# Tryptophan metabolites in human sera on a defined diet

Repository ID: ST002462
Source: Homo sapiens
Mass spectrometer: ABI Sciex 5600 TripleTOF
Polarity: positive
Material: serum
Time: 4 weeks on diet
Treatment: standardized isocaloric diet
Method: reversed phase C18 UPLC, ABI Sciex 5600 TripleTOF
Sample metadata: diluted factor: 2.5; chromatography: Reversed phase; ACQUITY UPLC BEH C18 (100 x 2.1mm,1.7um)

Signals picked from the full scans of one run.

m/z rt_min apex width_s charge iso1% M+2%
213.135 8.32 3.4e2 34 - - -
269.208 8.32 2.0e2 18 - - -
186.005 8.32 8.8e1 48 - - -
139.125 8.36 1.2e3 9 - - -
449.330 8.36 4.2e2 18 - - -
121.112 8.36 2.7e2 11 - - -
158.170 8.36 1.5e2 25 - - -
301.164 8.36 1.1e2 16 - - -
278.206 8.40 9.3e2 9 - - -
149.148 8.40 7.8e2 9 - - -
226.206 8.40 3.6e2 7 - - -
266.206 8.40 3.3e2 18 - - -
293.171 8.40 2.5e2 28 - - -
191.957 8.40 1.0e2 16 - - -
186.133 8.40 8.8e1 18 - - -
196.118 8.40 7.8e1 21 - - -
218.953 8.40 7.6e1 23 - - -
166.104 8.40 7.1e1 18 - - -
131.130 8.40 5.9e1 14 - - -
97.972 8.43 5.5e2 16 - - -
130.062 8.43 3.0e2 64 - - -
157.983 8.43 2.9e2 21 - - -
191.126 8.43 2.2e2 16 - - -
221.179 8.43 1.8e2 16 - - -
144.997 8.43 1.8e2 9 - - -
141.005 8.43 1.8e2 11 - - -
444.375 8.43 1.7e2 14 - - -
153.071 8.43 1.7e2 14 - - -
303.920 8.43 1.4e2 23 - - -
176.992 8.43 1.4e2 16 - - -
154.982 8.43 1.3e2 34 - - -
96.052 8.43 1.1e2 18 - - -
155.099 8.43 1.0e2 23 - - -
239.153 8.43 9.8e1 14 - - -
271.293 8.43 9.7e1 46 - - -
81.944 8.43 9.3e1 14 - - -
225.282 8.43 8.3e1 34 - - -
132.115 8.43 7.3e1 18 - - -
102.962 8.43 6.4e1 9 - - -
331.251 8.47 7.3e2 23 - - -
69.998 8.47 3.8e2 23 - - -
53.016 8.47 3.6e2 21 - - -
55.011 8.47 3.0e2 32 - - -
84.003 8.47 2.4e2 18 - - -
315.171 8.47 1.4e2 16 - - -
91.513 8.47 1.2e2 16 - - -
102.100 8.47 1.1e2 16 - - -
53.847 8.47 9.4e1 32 - - -
158.019 8.47 9.4e1 18 - - -
79.005 8.47 7.7e1 46 - - -
59.053 8.47 7.6e1 28 - - -
135.056 8.47 7.5e1 37 - - -
156.119 8.47 7.3e1 34 - - -
124.976 8.51 9.8e2 21 - - -
251.153 8.51 6.5e2 7 - - -
352.356 8.51 6.4e2 23 - - -
335.166 8.51 5.9e2 21 - - -
100.965 8.51 5.0e2 18 - - -
149.038 8.51 4.9e2 16 - - -
309.265 8.51 4.4e2 11 - - -
371.147 8.51 4.3e2 14 - - -
190.953 8.51 4.1e2 21 - - -
99.976 8.51 3.7e2 18 - - -
353.360 8.51 3.6e2 14 - - -
493.361 8.51 3.5e2 7 - - -
236.195 8.51 3.5e2 21 - - -
142.980 8.51 3.4e2 14 - - -
413.316 8.51 3.2e2 16 - - -
205.109 8.51 3.2e2 39 - - -
203.074 8.51 3.1e2 18 - - -
84.966 8.51 3.1e2 57 - - -
172.152 8.51 3.0e2 14 - - -
313.180 8.51 3.0e2 11 - - -
94.973 8.51 2.9e2 16 - - -
371.360 8.51 2.8e2 11 - - -
117.970 8.51 2.7e2 21 - - -
200.095 8.51 2.7e2 14 - - -
156.981 8.51 2.6e2 18 - - -
234.008 8.51 2.6e2 16 - - -
221.143 8.51 2.3e2 18 - - -
262.888 8.51 2.2e2 18 - - -
358.244 8.51 2.1e2 7 - - -
131.980 8.51 2.0e2 23 - - -
110.970 8.51 2.0e2 18 - - -
144.116 8.51 2.0e2 16 - - -
111.091 8.51 1.9e2 18 - - -
253.210 8.51 1.9e2 37 - - -
113.117 8.51 1.8e2 9 - - -
98.992 8.51 1.8e2 9 - - -
214.204 8.51 1.8e2 16 - - -
135.958 8.51 1.8e2 9 - - -
207.124 8.51 1.8e2 41 - - -
132.077 8.51 1.6e2 16 - - -
141.106 8.51 1.6e2 14 - - -
87.950 8.51 1.6e2 16 - - -
126.066 8.51 1.6e2 21 - - -
217.884 8.51 1.5e2 18 - - -
144.080 8.51 1.5e2 34 - - -
199.153 8.51 1.5e2 11 - - -
265.172 8.51 1.4e2 18 - - -
